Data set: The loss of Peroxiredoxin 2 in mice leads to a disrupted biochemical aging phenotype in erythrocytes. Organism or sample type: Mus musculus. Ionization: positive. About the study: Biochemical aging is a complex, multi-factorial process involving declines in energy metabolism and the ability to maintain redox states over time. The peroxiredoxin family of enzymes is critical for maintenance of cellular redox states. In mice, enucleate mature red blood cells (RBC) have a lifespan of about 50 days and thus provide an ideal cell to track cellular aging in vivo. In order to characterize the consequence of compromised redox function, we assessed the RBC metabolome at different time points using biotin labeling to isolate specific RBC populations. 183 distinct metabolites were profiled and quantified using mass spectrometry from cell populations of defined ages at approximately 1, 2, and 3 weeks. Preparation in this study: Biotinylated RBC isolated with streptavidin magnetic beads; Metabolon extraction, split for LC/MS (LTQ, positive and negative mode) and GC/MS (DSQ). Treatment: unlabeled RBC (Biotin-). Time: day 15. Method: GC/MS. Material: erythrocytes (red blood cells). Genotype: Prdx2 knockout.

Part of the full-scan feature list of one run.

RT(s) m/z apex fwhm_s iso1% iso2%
261 130.1 9.6e5 1 - -
261 174.2 9.4e5 1 - -
262 189.2 6.0e5 1 - -
262 71.1 4.7e5 1 - -
262 66.9 4.1e5 1 - -
262 73.0 2.8e7 1 8 10
262 147.1 2.2e7 1 15 8
262 117.0 2.0e7 1 10 4
262 191.2 4.0e6 1 23 9
262 190.2 2.8e6 1 - -
262 72.1 2.5e6 1 - -
262 66.1 2.3e6 1 - -
262 133.0 1.5e6 1 15 11
262 59.1 1.4e6 1 - -
262 146.1 1.2e6 1 - -
262 131.1 1.0e6 1 - -
262 88.1 8.8e5 1 - -
262 219.1 7.5e5 1 21 14
262 58.1 6.6e5 1 - -
262 55.1 6.3e5 1 - -
262 61.0 4.8e5 1 8 8
262 115.0 4.5e5 1 - -
262 52.1 4.4e5 1 - -
262 87.1 4.3e5 1 - -
262 101.0 4.0e5 1 - -
262 132.1 3.4e5 1 - -
262 116.0 1.2e6 1 - -
266 221.3 5.5e5 2 - -
266 221.1 4.2e5 1 - -
268 272.1 7.3e5 1 18 8
268 242.1 5.2e5 1 26 8
268 193.2 4.9e5 1 - -
268 102.3 3.7e5 2 - -
268 59.1 3.6e5 1 - -
268 73.0 1.5e7 1 8 6
268 147.1 3.0e6 1 17 11
268 103.1 2.7e6 1 8 6
268 192.2 2.0e6 1 - -
268 77.0 1.6e6 1 7 4
268 72.0 1.1e6 1 - -
268 188.2 6.5e5 1 - -
268 100.0 5.2e5 1 - -
268 71.6 4.0e5 1 - -
268 56.1 3.5e5 1 - -
268 58.1 3.4e5 1 - -
268 102.1 3.3e5 2 - -
277 66.1 3.4e5 1 - -
277 147.1 3.1e6 1 - -
277 73.1 2.4e6 2 - -
277 148.1 6.9e5 1 - -
277 217.2 4.4e5 1 23 6
277 149.1 3.4e5 1 16 -
282 188.2 6.3e5 1 23 -
282 143.1 2.9e6 1 12 6
282 75.0 8.8e5 1 - -
282 70.1 5.3e5 1 - -
282 187.7 3.3e5 2 - -
284 126.1 8.3e5 2 - -
284 72.1 1.7e7 1 - -
284 197.1 2.1e6 1 - -
284 107.1 7.8e5 1 - -
284 68.1 6.9e5 2 - -
284 50.4 5.1e5 2 - -
284 195.0 4.3e5 2 - -
284 82.3 3.6e5 2 - -
284 96.0 3.2e5 2 - -
285 86.1 2.0e8 2 7 -
285 73.0 9.8e7 1 9 5
285 198.1 3.3e7 1 13 4
285 85.0 3.1e7 1 - -
285 77.0 2.8e7 1 11 4
285 58.1 2.0e7 1 - -
285 56.1 1.7e7 1 - -
285 57.1 1.2e7 1 - -
285 70.1 1.1e7 1 - -
285 127.1 7.3e6 1 9 8
285 120.1 5.6e6 1 14 6
285 69.1 4.7e6 1 - -
285 71.1 4.7e6 1 - -
285 130.2 4.6e6 1 18 5
285 84.0 3.9e6 1 - -
285 170.0 3.5e6 2 10 4
285 76.0 3.1e6 1 - -
285 255.2 3.1e6 1 20 5
285 59.1 3.0e6 1 - -
285 113.0 2.3e6 1 11 -
285 55.1 2.2e6 1 - -
285 54.1 1.9e6 1 - -
285 143.0 1.7e6 1 19 25
285 63.0 1.4e6 1 - -
285 119.5 1.2e6 1 - -
285 99.1 1.2e6 1 - -
285 270.2 1.2e6 1 19 6
285 196.3 1.1e6 1 - -
285 83.1 1.1e6 2 - -
285 100.1 1.0e6 1 - -
285 149.2 9.9e5 1 13 5
285 81.0 6.4e5 1 - -
285 195.5 6.4e5 1 - -
285 104.0 5.6e5 1 - -
285 97.1 5.6e5 1 - -
285 98.2 4.4e5 1 - -
285 60.1 4.1e5 1 - -
285 53.0 4.0e5 1 - -
285 62.1 4.0e5 1 - -
285 61.0 4.0e5 1 - -
285 135.1 3.9e5 1 11 -
285 269.2 3.8e5 2 - -
285 82.1 3.8e5 2 - -
285 51.0 3.7e5 1 - -
285 169.0 3.6e5 2 - -
285 64.1 3.3e5 1 - -
286 116.1 8.2e6 1 11 4
286 147.1 2.1e6 1 17 -
286 114.9 4.7e5 2 - -
286 190.2 4.3e5 1 - -
286 115.3 6.3e5 1 - -
287 170.1 4.2e5 1 - -
292 75.0 1.4e6 1 - -
292 67.1 1.1e6 1 12 -
292 55.1 1.0e6 1 - -
292 82.1 1.0e6 1 - -
292 81.1 5.4e5 1 - -
292 83.2 5.2e5 1 - -
292 59.1 4.1e5 1 - -
293 143.1 1.8e6 1 18 8
293 70.1 3.7e5 1 - -
293 188.2 3.2e5 1 21 18
294 195.2 5.9e5 2 12 -
295 101.2 6.3e5 1 - -
295 146.1 3.2e5 2 - -
296 102.1 5.8e6 1 12 3
296 73.0 5.6e6 1 10 -
296 147.1 3.0e6 1 14 9
296 72.0 4.3e5 2 - -
296 176.1 3.8e5 1 - -
296 204.2 3.2e5 1 - -
301 188.2 6.0e5 2 21 9
301 129.9 4.6e5 1 - -
301 174.2 4.5e5 1 13 6
301 130.3 3.7e5 2 - -
302 267.0 6.5e5 1 29 17
302 355.1 5.9e5 1 28 18
305 73.0 2.4e6 2 9 -
305 158.2 1.6e6 1 15 4
305 116.1 6.2e5 1 16 4
305 186.2 4.0e5 1 21 -
306 86.2 1.2e6 1 9 -
307 72.2 3.8e5 2 - -
308 191.2 5.5e5 1 - -
318 84.1 4.3e5 1 10 -
318 72.5 4.1e5 3 - -
319 281.1 4.1e5 2 22 15
319 147.1 1.0e6 2 - -
319 91.1 3.1e6 1 - -
319 92.1 2.2e6 1 7 1
319 148.1 9.6e5 2 19 -
319 65.1 3.8e5 1 - -
324 241.1 4.4e5 1 16 13
325 336.2 4.7e5 1 - -
326 73.0 6.2e6 1 8 11
326 221.1 2.6e6 1 23 13
326 248.1 1.0e6 1 26 13
326 225.1 9.1e5 1 - -
326 72.1 5.1e5 1 - -
326 151.0 4.7e5 2 16 11
327 126.1 5.3e5 2 15 12
328 58.1 3.6e5 2 - -
334 73.0 7.0e6 1 10 6
334 221.1 4.0e6 1 26 17
334 225.1 2.3e6 1 27 13
334 248.1 1.1e6 1 24 20
334 147.1 1.1e6 2 19 10
334 207.1 9.6e5 3 23 26
334 72.1 7.7e5 1 - -
334 77.0 5.3e5 2 9 6
334 220.2 4.7e5 1 - -
334 224.1 4.5e5 1 - -
334 100.1 4.0e5 1 15 -
334 205.2 4.0e5 2 - -
334 168.0 3.2e5 2 7 -
334 336.2 3.2e5 1 18 -
334 189.1 3.1e5 1 - -
338 198.1 1.3e6 1 10 -
338 77.0 5.1e5 2 - -
338 146.3 3.4e5 2 - -
339 73.0 4.8e6 2 9 10
339 147.1 2.6e6 1 16 8
339 192.2 6.2e5 1 23 14
339 174.1 5.3e5 1 20 13
339 151.1 4.4e5 1 - -
339 103.1 4.0e5 1 - -
339 72.1 4.8e5 1 - -
339 281.2 3.9e5 1 29 18
342 100.1 3.2e5 1 - -
348 211.1 8.5e5 1 15 13
349 174.1 2.2e6 1 19 3
349 73.1 1.7e6 2 - -
359 147.1 2.9e6 1 17 7
359 189.2 1.3e6 1 21 12
